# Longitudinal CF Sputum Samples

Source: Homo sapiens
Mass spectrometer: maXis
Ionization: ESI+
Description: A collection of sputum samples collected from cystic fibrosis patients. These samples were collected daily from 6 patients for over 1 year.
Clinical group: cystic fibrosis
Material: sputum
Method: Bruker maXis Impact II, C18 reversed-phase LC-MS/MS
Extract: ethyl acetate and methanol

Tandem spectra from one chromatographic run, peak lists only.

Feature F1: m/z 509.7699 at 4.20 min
	84.076 <9>
	86.091 <37>
	102.052 <16>
	110.068 <15>
	120.078 <9>
	126.053 <9>
	129.099 <21>
	130.062 <19>
	132.076 <15>
	159.089 <100>
	160.093 <13>
	187.108 <12>
	215.137 <15>
	229.149 <10>
	289.114 <10>
	341.159 <9>
	369.153 <15>
	386.181 <20>

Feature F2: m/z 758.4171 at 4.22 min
	70.060 <10>
	72.075 <5>
	84.075 <4>
	86.092 <16>
	129.099 <3>
	171.110 <4>
	173.090 <9>
	187.106 <100>
	188.110 <11>
	199.108 <3>
	201.087 <10>
	215.137 <4>
	288.155 <13>
	289.159 <3>
	300.154 <4>
	357.141 <7>
	460.238 <4>
	529.297 <5>

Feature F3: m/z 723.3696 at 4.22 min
	72.075 <29>
	86.092 <52>
	136.074 <30>
	155.080 <27>
	185.091 <24>
	185.163 <100>
	186.167 <19>
	205.101 <22>
	213.159 <45>
	240.134 <20>
	242.115 <20>
	243.134 <21>
	267.115 <26>
	368.156 <27>
	386.166 <26>
	404.178 <20>
	517.213 <26>
	629.332 <19>

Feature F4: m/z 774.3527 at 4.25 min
	86.091 <28>
	158.042 <22>
	185.127 <10>
	201.123 <12>
	203.064 <11>
	231.061 <29>
	273.071 <61>
	324.080 <9>
	342.096 <12>
	360.103 <12>
	370.083 <9>
	388.100 <100>
	389.104 <21>
	455.174 <11>
	473.190 <33>
	501.186 <55>
	502.185 <16>
	572.222 <32>

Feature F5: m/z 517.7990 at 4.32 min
	84.040 <29>
	84.076 <29>
	86.091 <23>
	90.050 <17>
	102.051 <32>
	120.077 <100>
	121.081 <12>
	129.099 <50>
	173.127 <88>
	177.100 <15>
	201.085 <53>
	201.122 <40>
	228.134 <9>
	228.171 <14>
	231.149 <10>
	242.150 <11>
	300.193 <10>
	499.326 <10>

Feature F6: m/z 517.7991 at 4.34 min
	84.040 <37>
	84.076 <28>
	86.093 <34>
	90.051 <16>
	102.051 <37>
	120.077 <100>
	121.080 <13>
	129.099 <47>
	155.081 <10>
	173.127 <85>
	174.129 <9>
	185.128 <9>
	201.086 <42>
	201.121 <42>
	205.097 <10>
	242.148 <12>
	370.246 <9>
	481.320 <9>

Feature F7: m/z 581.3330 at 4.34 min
	84.039 <16>
	84.076 <20>
	86.092 <59>
	101.068 <16>
	120.077 <26>
	129.099 <100>
	183.077 <18>
	184.107 <17>
	186.121 <36>
	200.102 <23>
	212.103 <67>
	214.120 <19>
	226.118 <30>
	233.150 <19>
	385.221 <17>
	386.181 <24>
	413.216 <16>
	515.215 <26>

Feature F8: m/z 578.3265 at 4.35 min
	70.061 <13>
	84.076 <43>
	86.092 <49>
	87.096 <11>
	110.067 <18>
	120.078 <23>
	129.099 <100>
	130.101 <12>
	136.072 <18>
	186.121 <27>
	199.071 <11>
	212.102 <21>
	216.094 <12>
	226.118 <25>
	233.150 <12>
	285.192 <11>
	386.176 <24>
	515.222 <24>

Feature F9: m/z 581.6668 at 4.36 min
	70.059 <19>
	72.076 <18>
	84.040 <23>
	84.077 <40>
	86.093 <56>
	102.051 <20>
	120.077 <14>
	129.099 <100>
	186.122 <32>
	209.095 <18>
	212.103 <32>
	226.120 <30>
	233.148 <16>
	257.123 <14>
	325.191 <15>
	386.181 <21>
	515.223 <23>
	547.778 <12>

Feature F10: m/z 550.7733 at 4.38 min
	70.060 <34>
	72.076 <31>
	84.039 <31>
	84.076 <16>
	86.092 <100>
	101.067 <13>
	110.067 <82>
	120.077 <38>
	129.099 <25>
	132.100 <40>
	143.116 <20>
	189.121 <19>
	212.103 <23>
	243.109 <17>
	253.095 <39>
	297.157 <17>
	349.125 <13>
	367.136 <21>

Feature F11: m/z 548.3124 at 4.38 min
	70.060 <16>
	72.075 <7>
	86.091 <16>
	110.070 <6>
	118.083 <5>
	120.079 <30>
	129.101 <8>
	159.086 <6>
	183.149 <6>
	189.127 <5>
	191.116 <42>
	192.122 <7>
	212.098 <5>
	219.112 <30>
	229.154 <100>
	230.162 <7>
	297.153 <5>
	328.224 <8>

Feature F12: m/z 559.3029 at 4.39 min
	70.060 <15>
	72.074 <16>
	86.091 <25>
	120.077 <10>
	129.100 <12>
	132.099 <12>
	136.073 <27>
	213.086 <25>
	215.135 <14>
	223.108 <100>
	224.110 <15>
	231.167 <12>
	251.102 <54>
	270.109 <24>
	287.136 <32>
	370.173 <14>
	380.147 <38>
	398.165 <27>

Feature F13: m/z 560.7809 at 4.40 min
	70.059 <12>
	72.076 <13>
	84.039 <9>
	86.092 <29>
	102.051 <10>
	132.099 <9>
	136.073 <23>
	185.092 <11>
	185.129 <9>
	213.085 <19>
	223.108 <100>
	224.109 <15>
	251.103 <43>
	270.107 <15>
	287.135 <21>
	370.176 <10>
	380.148 <26>
	398.172 <23>

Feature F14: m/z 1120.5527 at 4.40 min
	251.102 <17>
	380.148 <44>
	398.169 <43>
	469.242 <9>
	493.231 <12>
	497.237 <34>
	498.238 <11>
	610.319 <8>
	611.312 <9>
	628.331 <100>
	629.332 <37>
	630.338 <9>
	741.414 <14>
	890.389 <16>
	891.395 <7>
	989.458 <15>
	990.457 <9>
	1120.552 <22>

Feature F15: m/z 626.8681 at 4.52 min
	70.059 <13>
	72.075 <5>
	86.092 <26>
	87.096 <5>
	120.079 <10>
	159.086 <4>
	169.132 <6>
	173.126 <5>
	183.144 <4>
	201.122 <14>
	215.138 <100>
	216.144 <17>
	229.110 <5>
	229.155 <5>
	325.158 <5>
	328.217 <7>
	358.164 <10>
	540.361 <8>

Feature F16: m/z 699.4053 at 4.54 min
	84.075 <19>
	86.092 <100>
	87.095 <8>
	120.077 <7>
	129.099 <39>
	143.117 <14>
	145.059 <7>
	201.124 <13>
	215.139 <7>
	229.117 <47>
	242.188 <13>
	245.185 <14>
	269.128 <8>
	300.158 <13>
	314.204 <8>
	342.203 <37>
	553.238 <8>
	554.230 <8>

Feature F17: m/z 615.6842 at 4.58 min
	84.077 <24>
	86.092 <70>
	110.068 <8>
	120.076 <9>
	129.099 <100>
	130.101 <11>
	136.073 <14>
	197.124 <23>
	225.124 <51>
	225.159 <8>
	226.126 <8>
	229.145 <8>
	242.188 <26>
	243.132 <67>
	243.177 <9>
	260.196 <54>
	261.199 <14>
	356.221 <10>

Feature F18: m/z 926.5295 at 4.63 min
	86.092 <3>
	129.099 <3>
	136.067 <2>
	215.137 <3>
	259.113 <2>
	286.142 <2>
	330.171 <2>
	341.939 <2>
	357.175 <2>
	627.346 <4>
	629.363 <2>
	677.971 <3>
	790.003 <6>
	922.011 <100>
	923.014 <42>
	924.015 <11>
	925.001 <2>

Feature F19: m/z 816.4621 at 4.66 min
	86.092 <30>
	159.090 <37>
	200.142 <25>
	255.150 <25>
	269.156 <20>
	272.176 <100>
	273.177 <20>
	287.171 <22>
	297.156 <42>
	300.173 <24>
	315.164 <51>
	410.240 <18>
	428.249 <23>
	483.238 <24>
	501.246 <30>
	586.339 <18>
	614.326 <29>
	816.463 <30>

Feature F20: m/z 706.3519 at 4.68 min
	70.060 <77>
	72.076 <16>
	84.039 <17>
	102.051 <19>
	129.099 <18>
	136.075 <42>
	165.053 <30>
	173.126 <34>
	181.059 <21>
	182.079 <32>
	199.069 <21>
	201.122 <23>
	217.082 <100>
	226.117 <55>
	245.078 <28>
	313.153 <35>
	323.171 <20>
	654.332 <23>

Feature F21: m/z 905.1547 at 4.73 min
	86.092 <47>
	129.099 <22>
	130.048 <21>
	147.074 <32>
	159.090 <29>
	201.087 <20>
	217.082 <35>
	234.108 <100>
	238.120 <18>
	256.133 <29>
	315.180 <19>
	351.209 <18>
	369.214 <24>
	430.230 <35>
	683.375 <17>
	701.348 <35>
	829.445 <20>
	903.440 <21>

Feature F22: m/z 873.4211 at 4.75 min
	86.092 <37>
	158.044 <22>
	231.060 <31>
	256.166 <8>
	273.073 <20>
	342.097 <10>
	360.105 <11>
	370.093 <8>
	388.101 <100>
	389.100 <15>
	455.177 <9>
	473.190 <42>
	474.195 <15>
	501.183 <92>
	502.190 <26>
	572.220 <85>
	573.223 <29>
	643.258 <18>

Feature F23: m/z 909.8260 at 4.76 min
	86.092 <44>
	129.098 <20>
	130.046 <30>
	147.074 <63>
	169.097 <19>
	201.088 <51>
	217.083 <45>
	234.109 <100>
	238.118 <26>
	256.131 <24>
	284.159 <23>
	298.157 <18>
	351.205 <17>
	369.216 <32>
	430.229 <45>
	527.298 <18>
	555.290 <25>
	903.448 <31>

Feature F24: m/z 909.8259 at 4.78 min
	70.060 <18>
	86.091 <23>
	147.074 <42>
	159.090 <25>
	169.095 <17>
	201.087 <16>
	217.081 <21>
	234.109 <100>
	238.117 <17>
	256.130 <31>
	270.148 <16>
	315.182 <17>
	369.214 <25>
	430.230 <33>
	527.305 <16>
	683.393 <17>
	715.366 <20>
	903.442 <22>

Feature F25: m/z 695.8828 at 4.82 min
	72.076 <18>
	84.077 <17>
	86.091 <19>
	114.051 <25>
	129.099 <68>
	171.111 <15>
	183.076 <50>
	201.088 <19>
	240.098 <98>
	242.186 <29>
	258.108 <100>
	260.088 <27>
	329.182 <25>
	357.179 <58>
	359.156 <38>
	393.250 <23>
	428.214 <27>
	430.195 <16>

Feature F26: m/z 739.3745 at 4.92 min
	70.060 <23>
	72.076 <12>
	84.039 <11>
	91.050 <7>
	102.052 <8>
	136.073 <100>
	181.060 <14>
	198.121 <14>
	199.072 <8>
	217.081 <36>
	226.119 <18>
	235.140 <8>
	245.078 <21>
	281.151 <31>
	313.151 <15>
	323.170 <9>
	410.206 <11>
	653.835 <10>

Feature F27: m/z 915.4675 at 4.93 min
	86.092 <10>
	172.059 <25>
	256.164 <19>
	259.093 <32>
	301.100 <20>
	401.169 <9>
	430.149 <100>
	431.146 <23>
	432.150 <9>
	497.222 <11>
	543.230 <40>
	545.257 <9>
	614.266 <55>
	615.281 <13>
	677.968 <9>
	685.301 <19>
	686.310 <10>
	789.994 <16>

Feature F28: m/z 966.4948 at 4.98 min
	169.097 <13>
	169.131 <12>
	197.127 <18>
	227.174 <18>
	262.121 <7>
	316.167 <20>
	324.229 <20>
	325.233 <7>
	365.219 <14>
	379.198 <11>
	423.298 <7>
	430.206 <13>
	431.193 <13>
	530.261 <8>
	547.289 <100>
	548.295 <31>
	743.412 <30>
	744.416 <12>

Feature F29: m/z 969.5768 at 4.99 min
	169.096 <18>
	169.131 <16>
	197.128 <19>
	227.175 <28>
	316.167 <19>
	324.228 <18>
	388.100 <38>
	473.188 <25>
	501.183 <61>
	547.287 <100>
	548.293 <28>
	572.219 <86>
	573.227 <18>
	643.258 <57>
	644.262 <19>
	743.409 <28>
	744.407 <14>
	756.341 <16>

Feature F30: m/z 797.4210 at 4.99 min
	86.091 <15>
	169.132 <100>
	197.128 <49>
	259.104 <6>
	288.137 <11>
	312.194 <24>
	316.129 <35>
	317.132 <8>
	345.158 <15>
	373.150 <62>
	374.160 <9>
	458.240 <45>
	459.238 <8>
	486.239 <47>
	487.242 <16>
	583.295 <10>
	654.360 <9>
	655.371 <6>

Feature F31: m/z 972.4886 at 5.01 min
	86.092 <15>
	197.129 <7>
	231.062 <12>
	273.072 <11>
	316.165 <10>
	388.098 <55>
	389.103 <9>
	473.189 <29>
	501.182 <83>
	502.178 <11>
	503.186 <9>
	547.287 <14>
	572.220 <100>
	573.221 <28>
	643.256 <62>
	644.258 <23>
	756.338 <16>
	757.346 <7>

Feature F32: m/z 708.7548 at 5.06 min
	84.076 <12>
	86.092 <100>
	129.099 <87>
	186.122 <56>
	199.181 <9>
	201.123 <26>
	228.132 <34>
	229.117 <39>
	242.186 <16>
	285.193 <10>
	299.207 <11>
	313.224 <17>
	341.217 <17>
	342.204 <39>
	398.242 <11>
	398.276 <11>
	404.252 <15>
	625.405 <15>

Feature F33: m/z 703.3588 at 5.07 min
	84.076 <14>
	86.092 <100>
	129.099 <95>
	186.122 <41>
	201.124 <19>
	228.133 <34>
	229.118 <33>
	285.153 <13>
	285.193 <12>
	299.206 <11>
	313.225 <16>
	341.218 <11>
	342.203 <28>
	347.232 <11>
	398.240 <11>
	404.251 <15>
	625.405 <12>
	656.336 <13>

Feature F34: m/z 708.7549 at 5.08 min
	84.076 <13>
	86.092 <100>
	129.099 <81>
	171.112 <10>
	186.123 <40>
	201.122 <13>
	228.134 <25>
	229.117 <32>
	242.187 <10>
	285.194 <11>
	299.209 <13>
	313.224 <11>
	341.222 <14>
	342.204 <28>
	398.279 <12>
	404.252 <13>
	625.403 <11>
	656.337 <8>

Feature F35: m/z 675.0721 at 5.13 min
	84.076 <20>
	86.092 <100>
	87.094 <8>
	129.099 <68>
	186.122 <32>
	201.122 <19>
	228.132 <34>
	229.117 <36>
	242.185 <18>
	246.179 <12>
	269.127 <8>
	303.202 <27>
	313.227 <10>
	341.219 <17>
	342.202 <25>
	416.285 <10>
	455.286 <9>
	643.415 <15>

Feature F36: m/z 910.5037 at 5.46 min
	86.092 <14>
	169.132 <68>
	170.136 <9>
	197.128 <13>
	229.154 <100>
	230.156 <10>
	259.106 <7>
	316.129 <23>
	345.156 <13>
	373.151 <66>
	374.155 <13>
	425.277 <12>
	458.242 <42>
	459.244 <12>
	486.236 <58>
	487.237 <16>
	583.292 <11>
	682.357 <7>

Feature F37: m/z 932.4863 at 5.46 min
	86.092 <6>
	136.075 <6>
	295.156 <4>
	418.199 <4>
	458.243 <5>
	474.736 <4>
	676.357 <4>
	819.406 <14>
	820.410 <7>
	932.486 <100>

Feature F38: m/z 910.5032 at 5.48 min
	70.059 <8>
	86.091 <20>
	169.131 <66>
	170.137 <6>
	197.128 <8>
	229.155 <100>
	230.159 <14>
	316.128 <16>
	345.156 <10>
	373.154 <66>
	374.156 <14>
	425.277 <15>
	458.241 <37>
	459.244 <13>
	486.237 <54>
	487.238 <10>
	583.291 <11>
	682.355 <6>

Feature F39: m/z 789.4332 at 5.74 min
	70.060 <22>
	86.091 <17>
	169.132 <18>
	183.151 <14>
	229.155 <100>
	230.156 <15>
	231.115 <11>
	259.108 <24>
	316.131 <26>
	326.169 <16>
	373.151 <44>
	374.156 <13>
	454.230 <15>
	458.245 <19>
	486.232 <16>
	537.269 <19>
	555.281 <13>
	668.355 <10>

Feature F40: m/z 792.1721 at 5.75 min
	86.091 <15>
	183.148 <13>
	211.144 <10>
	229.155 <100>
	259.109 <11>
	316.131 <21>
	317.132 <10>
	326.172 <22>
	327.131 <17>
	328.133 <10>
	345.155 <12>
	373.154 <29>
	454.232 <20>
	458.238 <13>
	486.236 <11>
	537.265 <15>
	555.277 <12>
	670.365 <14>

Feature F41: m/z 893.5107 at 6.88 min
	70.059 <14>
	86.091 <38>
	143.116 <13>
	171.110 <17>
	229.155 <100>
	230.159 <25>
	284.204 <9>
	285.157 <9>
	315.172 <9>
	357.180 <12>
	386.203 <12>
	400.260 <10>
	437.191 <49>
	438.194 <10>
	453.241 <9>
	485.272 <12>
	511.254 <8>
	641.367 <8>

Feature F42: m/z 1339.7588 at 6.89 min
	229.154 <100>
	230.158 <10>
	342.240 <18>
	357.176 <7>
	437.201 <4>
	470.270 <6>
	499.294 <6>
	585.329 <5>
	600.336 <6>
	640.367 <11>
	641.373 <5>
	698.402 <5>
	753.449 <3>
	785.417 <8>
	786.417 <3>
	868.514 <5>
	898.507 <6>
	1225.693 <4>

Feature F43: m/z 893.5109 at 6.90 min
	70.060 <13>
	86.092 <32>
	143.116 <8>
	171.111 <13>
	227.179 <5>
	229.154 <100>
	230.155 <16>
	244.095 <8>
	284.196 <9>
	285.153 <6>
	299.170 <7>
	315.166 <12>
	357.178 <18>
	368.198 <5>
	372.194 <5>
	482.264 <6>
	485.273 <6>
	640.364 <9>

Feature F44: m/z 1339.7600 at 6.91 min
	229.154 <100>
	230.157 <11>
	342.238 <16>
	357.177 <9>
	470.264 <9>
	585.325 <7>
	600.331 <5>
	640.368 <11>
	641.375 <5>
	698.410 <11>
	699.419 <6>
	753.449 <6>
	785.417 <5>
	868.516 <6>
	898.502 <7>
	899.512 <6>
	1067.611 <5>
	1225.687 <5>

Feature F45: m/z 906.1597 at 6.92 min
	70.059 <26>
	86.091 <99>
	123.037 <17>
	143.115 <100>
	171.112 <62>
	172.115 <10>
	186.087 <12>
	216.099 <31>
	229.154 <91>
	230.158 <11>
	242.148 <15>
	254.148 <10>
	255.115 <13>
	287.132 <11>
	299.173 <16>
	311.175 <15>
	329.179 <10>
	437.193 <14>

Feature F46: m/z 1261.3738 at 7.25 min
	214.119 <10>
	229.154 <100>
	230.156 <10>
	328.163 <14>
	342.241 <8>
	357.179 <11>
	396.223 <6>
	496.251 <26>
	497.262 <6>
	527.292 <7>
	581.360 <8>
	592.313 <12>
	593.322 <6>
	609.337 <70>
	610.342 <12>
	640.366 <11>
	737.431 <5>
	820.467 <6>

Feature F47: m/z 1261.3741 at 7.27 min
	214.117 <6>
	229.155 <100>
	230.159 <6>
	328.164 <10>
	342.241 <7>
	357.173 <11>
	396.228 <7>
	470.257 <8>
	496.254 <29>
	497.252 <11>
	581.340 <11>
	592.305 <8>
	609.338 <81>
	610.341 <18>
	640.369 <9>
	698.401 <9>
	906.512 <6>
	1067.599 <8>

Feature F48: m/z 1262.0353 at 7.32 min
	215.103 <9>
	229.154 <100>
	230.156 <15>
	282.182 <6>
	283.140 <6>
	329.147 <13>
	357.180 <13>
	426.199 <7>
	469.241 <9>
	480.212 <6>
	497.235 <35>
	498.243 <13>
	582.319 <10>
	610.321 <53>
	611.321 <16>
	640.371 <7>
	753.456 <8>
	907.493 <6>

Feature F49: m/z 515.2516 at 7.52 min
	86.092 <9>
	104.104 <28>
	115.070 <1>
	123.040 <2>
	124.996 <8>
	135.115 <2>
	166.059 <3>
	184.072 <100>
	258.111 <2>
	337.273 <3>
	502.336 <3>

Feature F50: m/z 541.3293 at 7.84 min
	81.069 <7>
	86.093 <17>
	97.097 <7>
	104.103 <8>
	111.076 <7>
	123.038 <7>
	146.979 <100>
	149.135 <4>
	164.988 <5>
	181.080 <5>
	184.070 <9>
	240.104 <6>
	249.114 <5>
	339.289 <85>
	340.296 <22>
	361.267 <6>
	485.262 <46>
	486.268 <8>

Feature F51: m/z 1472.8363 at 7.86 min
	214.119 <11>
	282.178 <6>
	328.162 <15>
	396.222 <7>
	496.254 <28>
	497.239 <20>
	498.248 <5>
	581.342 <9>
	582.328 <6>
	592.305 <11>
	609.336 <100>
	610.332 <43>
	611.327 <21>
	771.437 <10>
	820.466 <7>
	835.506 <6>
	906.496 <9>
	907.498 <8>

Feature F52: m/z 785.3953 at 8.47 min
	95.083 <7>
	123.037 <12>
	137.057 <7>
	138.055 <7>
	181.091 <6>
	184.072 <100>
	237.108 <6>
	253.105 <8>
	293.171 <7>
	325.161 <7>
	341.305 <12>
	351.147 <6>
	365.196 <6>
	369.154 <6>
	605.538 <13>

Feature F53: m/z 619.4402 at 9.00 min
	123.041 <8>
	179.063 <6>
	305.170 <5>
	540.009 <5>
	619.438 <100>

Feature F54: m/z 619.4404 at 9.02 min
	123.036 <6>
	137.053 <6>
	197.080 <10>
	271.116 <5>
	279.117 <5>
	323.148 <6>
	329.156 <6>
	361.267 <7>
	477.988 <6>
	540.010 <11>
	619.440 <100>

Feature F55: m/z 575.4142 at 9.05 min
	99.037 <6>
	123.040 <10>
	123.077 <6>
	137.055 <9>
	237.113 <6>
	329.164 <6>
	575.412 <100>

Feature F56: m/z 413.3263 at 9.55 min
	95.081 <13>
	121.059 <6>
	123.041 <10>
	163.109 <5>
	209.080 <5>
	225.070 <7>
	411.207 <5>
	413.326 <100>

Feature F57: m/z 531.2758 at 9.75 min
	109.062 <6>
	119.082 <100>
	121.059 <6>
	123.038 <19>
	133.061 <12>
	135.076 <10>
	209.080 <8>
	211.094 <6>
	249.074 <6>
	251.123 <6>
	263.128 <10>
	529.381 <7>

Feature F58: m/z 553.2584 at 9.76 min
	109.096 <8>
	123.037 <9>
	137.055 <13>
	163.074 <7>
	179.067 <8>
	179.102 <7>
	181.048 <7>
	181.081 <21>
	183.064 <8>
	197.079 <8>
	249.111 <8>
	251.088 <8>
	293.132 <8>
	295.114 <12>
	295.150 <7>
	309.166 <10>
	419.187 <7>
	553.257 <100>

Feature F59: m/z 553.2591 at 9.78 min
	115.073 <7>
	123.037 <9>
	133.095 <6>
	137.056 <6>
	193.084 <13>
	197.080 <12>
	221.121 <6>
	223.095 <10>
	237.108 <5>
	239.088 <6>
	251.125 <7>
	255.123 <8>
	279.117 <6>
	295.118 <8>
	309.130 <8>
	311.139 <6>
	419.193 <11>
	553.257 <100>

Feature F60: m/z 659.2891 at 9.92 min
	123.039 <4>
	137.056 <2>
	193.079 <1>
	205.152 <2>
	237.106 <2>
	239.091 <2>
	249.108 <1>
	255.116 <2>
	311.151 <1>
	341.152 <2>
	367.166 <2>
	373.158 <1>
	391.164 <2>
	392.161 <1>
	582.259 <2>
	583.240 <2>
	639.311 <2>
	659.289 <100>

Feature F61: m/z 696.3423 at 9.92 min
	137.057 <4>
	184.074 <10>
	195.098 <4>
	209.076 <6>
	309.141 <3>
	337.023 <6>
	341.161 <3>
	393.089 <17>
	525.179 <13>
	526.185 <5>
	581.243 <52>
	582.249 <15>
	583.250 <4>
	637.302 <24>
	638.308 <11>
	659.289 <100>
	660.293 <29>
	661.298 <3>

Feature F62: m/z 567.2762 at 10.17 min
	83.081 <34>
	95.081 <18>
	97.097 <16>
	107.083 <19>
	109.096 <21>
	111.113 <32>
	121.097 <29>
	123.038 <42>
	135.115 <30>
	149.130 <29>
	153.125 <23>
	163.147 <21>
	177.162 <15>
	181.158 <22>
	247.243 <21>
	248.243 <18>
	251.127 <20>
	265.253 <100>

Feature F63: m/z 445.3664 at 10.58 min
	95.082 <7>
	115.068 <4>
	121.059 <3>
	123.039 <10>
	183.064 <4>
	443.328 <4>
	445.365 <100>

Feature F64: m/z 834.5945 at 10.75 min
	123.041 <8>
	137.053 <10>
	184.072 <68>
	185.077 <8>
	224.237 <9>
	236.237 <100>
	237.110 <7>
	237.240 <11>
	252.265 <10>
	254.248 <20>
	264.269 <65>
	265.272 <22>
	282.282 <19>
	462.467 <7>
	474.468 <12>
	492.478 <51>
	493.484 <14>
	494.488 <8>

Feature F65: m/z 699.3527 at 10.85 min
	123.038 <15>
	137.054 <9>
	181.081 <9>
	183.060 <6>
	184.072 <100>
	185.076 <5>
	195.097 <7>
	197.079 <6>
	209.077 <9>
	237.107 <7>
	251.121 <7>
	283.116 <6>
	293.134 <7>
	323.149 <7>
	329.157 <6>
	337.276 <11>
	339.289 <19>
	381.196 <7>

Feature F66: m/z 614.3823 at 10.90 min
	96.039 <7>
	109.097 <7>
	123.038 <12>
	137.054 <10>
	138.053 <56>
	168.065 <14>
	181.082 <9>
	251.131 <7>
	252.266 <10>
	255.123 <7>
	264.269 <100>
	265.273 <19>
	282.279 <10>
	293.137 <8>
	323.146 <8>
	329.160 <7>
	341.153 <7>
	520.510 <12>

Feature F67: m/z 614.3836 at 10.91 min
	96.040 <9>
	123.038 <23>
	126.050 <14>
	137.053 <12>
	138.052 <81>
	144.063 <9>
	168.066 <20>
	181.080 <16>
	186.076 <10>
	193.083 <9>
	204.083 <9>
	209.076 <9>
	252.270 <12>
	264.269 <100>
	265.273 <23>
	282.279 <11>
	325.163 <10>
	520.508 <11>

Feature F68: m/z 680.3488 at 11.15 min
	184.072 <3>
	215.142 <5>
	223.052 <8>
	271.208 <4>
	279.115 <16>
	280.119 <2>
	297.128 <3>
	335.180 <5>
	397.061 <3>
	453.124 <8>
	454.126 <2>
	509.186 <24>
	510.189 <7>
	565.250 <7>
	566.252 <2>
	621.310 <7>
	643.294 <100>
	644.298 <24>

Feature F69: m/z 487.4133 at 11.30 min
	97.059 <4>
	109.097 <4>
	123.038 <10>
	181.084 <9>
	183.061 <4>
	209.081 <7>
	253.131 <5>
	281.137 <5>
	431.364 <5>
	485.399 <12>
	487.415 <100>

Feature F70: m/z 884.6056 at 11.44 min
	123.036 <2>
	137.055 <1>
	181.081 <2>
	184.073 <2>
	193.081 <1>
	195.097 <1>
	197.076 <1>
	209.070 <1>
	252.127 <1>
	255.116 <1>
	365.098 <1>
	381.191 <1>
	437.212 <1>
	455.227 <1>
	483.255 <1>
	487.230 <1>
	722.554 <2>
	884.606 <100>

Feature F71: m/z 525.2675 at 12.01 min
	121.060 <55>
	123.039 <77>
	163.072 <52>
	181.082 <100>
	193.082 <62>
	195.098 <44>
	209.075 <38>
	221.113 <85>
	223.091 <51>
	235.129 <36>
	251.126 <57>
	267.121 <43>
	277.145 <48>
	281.127 <42>
	293.136 <31>
	293.168 <36>
	295.149 <43>
	337.166 <32>

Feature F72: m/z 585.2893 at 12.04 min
	123.038 <100>
	181.086 <59>
	193.083 <45>
	195.100 <36>
	197.076 <42>
	207.097 <35>
	209.078 <64>
	221.115 <55>
	223.096 <37>
	251.127 <47>
	255.122 <58>
	267.118 <41>
	269.136 <36>
	295.153 <60>
	311.149 <34>
	323.149 <42>
	329.160 <71>
	583.463 <43>

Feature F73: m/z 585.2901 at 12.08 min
	123.038 <100>
	137.055 <41>
	179.069 <21>
	181.079 <27>
	183.063 <20>
	193.082 <46>
	195.098 <27>
	197.077 <25>
	209.075 <33>
	223.094 <28>
	255.122 <24>
	277.102 <20>
	311.146 <24>
	323.148 <27>
	325.161 <30>
	329.161 <33>
	339.143 <35>
	341.160 <20>

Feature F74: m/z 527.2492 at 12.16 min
	123.038 <100>
	165.088 <39>
	179.104 <34>
	181.083 <53>
	193.081 <31>
	197.078 <42>
	205.084 <54>
	209.081 <66>
	221.115 <35>
	223.091 <38>
	235.130 <36>
	237.149 <29>
	263.124 <48>
	267.122 <46>
	281.138 <36>
	323.146 <33>
	335.189 <32>
	525.291 <30>
